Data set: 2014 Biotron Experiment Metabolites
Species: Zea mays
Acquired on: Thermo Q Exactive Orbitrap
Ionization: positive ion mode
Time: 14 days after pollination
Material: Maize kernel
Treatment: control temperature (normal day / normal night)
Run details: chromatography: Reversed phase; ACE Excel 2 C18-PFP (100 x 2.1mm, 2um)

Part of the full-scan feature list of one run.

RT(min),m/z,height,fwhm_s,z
0.10,227.9829,2.0e5,2,-
0.10,104.0712,1.9e5,32,-
0.10,125.5299,1.9e5,1,-
0.10,81.5185,1.8e5,2,-
0.10,101.5095,1.6e5,2,-
0.10,108.5183,1.4e5,1,-
0.10,72.0453,1.4e5,11,-
0.10,174.9536,1.3e5,2,-
0.10,162.9984,1.4e6,4,-
0.10,145.0354,1.1e6,6,-
0.10,127.0393,6.1e5,35,-
0.10,147.0310,5.4e5,8,-
0.10,165.9831,3.6e5,2,-
0.10,143.0399,3.5e5,5,-
0.10,178.9909,3.2e5,5,-
0.10,190.9931,2.8e5,5,-
0.10,108.0236,2.6e5,2,-
0.10,100.0764,2.3e5,20,-
0.10,218.9845,2.2e5,4,-
0.10,217.9987,2.0e5,5,-
0.10,129.0662,1.8e5,14,-
0.10,127.0505,1.7e5,15,-
0.10,137.0599,1.4e5,19,-
0.10,144.0657,1.3e5,33,-
0.10,161.0030,1.3e5,3,-
0.10,135.0557,1.2e5,33,-
0.10,162.0023,1.1e5,3,-
0.10,128.1073,1.1e5,24,-
0.10,150.0554,1.1e5,4,-
0.10,136.0759,1.1e5,13,-
0.10,83.0499,1.0e5,26,-
0.10,266.9376,1.0e5,3,-
0.11,113.0602,7.1e5,31,-
0.11,126.0553,3.1e5,19,-
0.11,190.0035,1.6e5,8,-
0.11,85.0405,1.6e5,13,-
0.11,130.0867,1.5e5,20,-
0.11,95.0611,1.1e5,6,-
0.11,86.0608,5.1e5,28,-
0.11,124.0398,2.6e5,32,-
0.11,84.0452,2.5e5,21,-
0.11,97.0404,2.4e5,30,-
0.11,193.9739,2.3e5,6,-
0.11,112.0763,2.3e5,26,-
0.12,97.9921,1.7e5,32,-
0.13,90.9773,5.0e5,33,-
0.13,94.0657,3.4e5,22,-
0.13,108.0450,2.4e5,14,-
0.13,93.0221,1.9e5,6,-
0.14,110.0606,1.8e5,19,-
0.14,163.0458,2.4e5,13,-
0.15,74.0609,1.7e6,19,1
0.15,185.0234,5.7e5,12,-
0.15,129.0548,2.2e5,1,-
0.16,101.0604,1.3e6,16,-
0.16,111.0445,4.1e5,33,-
0.16,181.0089,1.3e5,10,-
0.16,165.0417,1.2e5,14,-
0.16,120.0449,1.1e5,10,-
0.16,255.9443,1.1e5,10,-
0.16,121.0653,1.1e5,12,-
0.17,97.0656,1.9e5,16,-
0.18,99.0448,4.6e5,35,-
0.19,104.5239,9.8e4,30,-
0.21,87.0449,4.2e5,26,-
0.21,82.5379,2.3e5,11,-
0.21,88.0400,1.9e5,32,-
0.21,220.9346,1.8e5,31,-
0.21,94.0061,1.5e5,23,-
0.21,129.0914,7.8e5,18,-
0.21,85.0292,5.1e5,22,-
0.21,128.0709,3.0e5,32,-
0.21,141.0913,2.9e5,35,-
0.21,100.0334,2.8e5,31,-
0.21,158.0030,2.5e5,35,-
0.21,125.0601,2.1e5,34,-
0.21,112.0510,1.9e5,3,-
0.21,127.1122,1.9e5,27,-
0.21,157.1227,1.6e5,34,-
0.21,131.0707,1.4e5,33,-
0.21,130.0083,1.4e5,31,-
0.22,176.9720,5.8e5,33,-
0.22,114.0555,5.0e5,34,-
0.22,143.1069,4.6e5,24,1
0.22,127.0757,3.8e5,31,-
0.22,120.0239,2.4e5,3,-
0.22,85.0656,2.3e5,18,-
0.22,119.0608,1.8e5,30,-
0.22,118.0503,1.7e5,33,-
0.22,139.0757,1.7e5,33,-
0.22,139.1121,1.0e5,33,-
0.22,108.5370,3.9e5,16,-
0.22,90.0557,3.9e5,21,-
0.22,111.0810,3.1e5,25,-
0.22,125.0965,2.7e5,34,-
0.22,99.0811,2.2e5,19,-
0.22,143.0705,1.8e5,33,-
0.22,141.0548,1.4e5,35,-
0.22,101.5281,9.9e4,25,-
0.23,103.0509,2.7e5,36,-
0.23,76.0402,1.9e5,34,-
0.24,112.0510,1.8e5,6,-
0.24,104.0348,2.9e5,33,-
0.24,132.0040,1.8e5,34,-
0.24,109.1018,1.2e5,32,-
0.25,152.9474,3.5e5,31,-
0.25,113.0967,1.9e5,24,-
0.25,119.0820,7.2e5,20,-
0.26,102.5361,1.5e5,5,-
0.26,204.9669,1.4e5,33,-
0.27,70.0133,4.9e5,23,-
0.28,79.5203,1.0e5,7,-
0.30,117.0551,2.5e5,36,-
0.30,97.0291,5.1e5,29,-
0.32,115.0395,1.9e5,36,-
0.32,148.0188,1.4e5,31,-
0.33,129.0550,3.3e5,29,-
0.33,120.0240,2.8e5,6,-
0.33,130.0501,1.3e5,33,-
0.36,112.0510,1.4e5,3,-
0.37,139.0393,9.8e4,33,-
0.38,157.9931,3.0e5,28,-
0.38,89.0354,1.9e5,35,-
0.38,88.5256,1.3e5,25,-
0.38,102.0213,1.1e5,26,-
0.39,177.9799,2.9e5,28,-
0.39,112.0510,1.4e5,2,-
0.39,195.9683,1.3e5,30,-
0.39,141.0718,1.0e5,29,-
0.40,120.0240,2.5e5,4,-
0.43,81.5213,3.7e5,6,-
0.43,82.0271,3.0e5,28,-
0.45,118.0868,1.9e6,33,-
0.48,114.0918,3.7e5,38,-
0.50,120.0241,2.5e5,14,-
0.51,81.5213,3.4e5,4,-
0.52,70.0133,4.8e5,5,-
0.52,156.0424,2.4e5,29,-
0.54,93.0160,1.2e5,25,-
0.56,134.9873,1.1e5,20,-
0.56,194.9438,1.1e5,18,-
0.56,256.9083,1.0e5,20,-
0.56,119.0900,9.8e4,32,-
0.57,125.0031,1.7e5,21,-
0.58,116.9667,1.5e6,20,-
0.58,150.0143,7.5e5,29,1
0.58,164.9483,2.9e5,19,-
0.58,125.9616,2.0e5,22,-
0.58,181.9510,1.6e5,18,-
0.58,152.9977,1.3e5,18,-
0.58,112.0511,1.1e5,7,-
0.59,153.9562,5.2e5,20,-
0.59,98.9849,4.4e5,23,-
0.59,144.9613,3.9e5,18,-
0.59,170.9580,1.5e5,29,-
0.60,118.9432,1.0e6,23,-
0.60,122.0198,6.7e5,28,-
0.60,161.9697,3.5e5,27,-
0.60,114.9716,2.0e5,22,-
0.60,176.9806,1.7e5,17,-
0.60,200.9474,1.3e5,16,-
0.60,136.9535,1.4e6,23,-
0.60,126.9985,5.5e5,17,-
0.60,99.0040,4.5e5,18,-
0.60,163.9406,3.4e5,20,-
0.60,100.9996,2.8e5,18,-
0.60,157.9742,1.7e5,28,-
0.60,163.9650,1.5e5,26,-
0.60,107.9511,1.3e5,23,-
0.60,168.0247,1.1e5,27,-
0.61,167.9773,2.9e5,30,-
0.61,138.9863,1.9e5,30,-
0.61,208.0869,1.8e5,2,-
0.61,140.9823,1.6e5,29,-
0.61,157.0499,1.3e5,30,-
0.61,115.9705,1.3e5,15,-
0.61,134.9582,9.7e4,18,-
0.61,135.9458,7.5e5,21,-
0.61,117.9666,1.1e5,18,-
0.62,146.9376,1.2e5,17,-
0.62,204.9576,1.1e5,2,-
0.63,202.9809,2.8e5,3,-
0.63,207.9862,2.8e5,5,-
0.63,73.5872,2.7e5,4,-
0.63,225.9964,1.3e5,3,-
0.63,172.1813,1.2e5,2,-
0.63,145.6081,2.5e5,2,-
0.63,179.9910,1.3e5,2,-
0.63,84.0817,1.2e5,3,-
0.63,196.9694,1.1e5,2,-
0.64,112.1127,1.3e6,4,1
0.64,147.1627,9.8e5,3,-
0.64,153.0396,3.7e5,2,-
0.64,240.9313,3.4e5,4,-
0.64,171.1495,2.9e5,40,-
0.64,154.0055,2.8e5,4,-
0.64,156.9752,1.6e5,4,-
0.64,214.9324,1.4e5,2,-
0.64,157.0864,1.3e5,10,-
0.64,184.9701,4.6e5,5,-
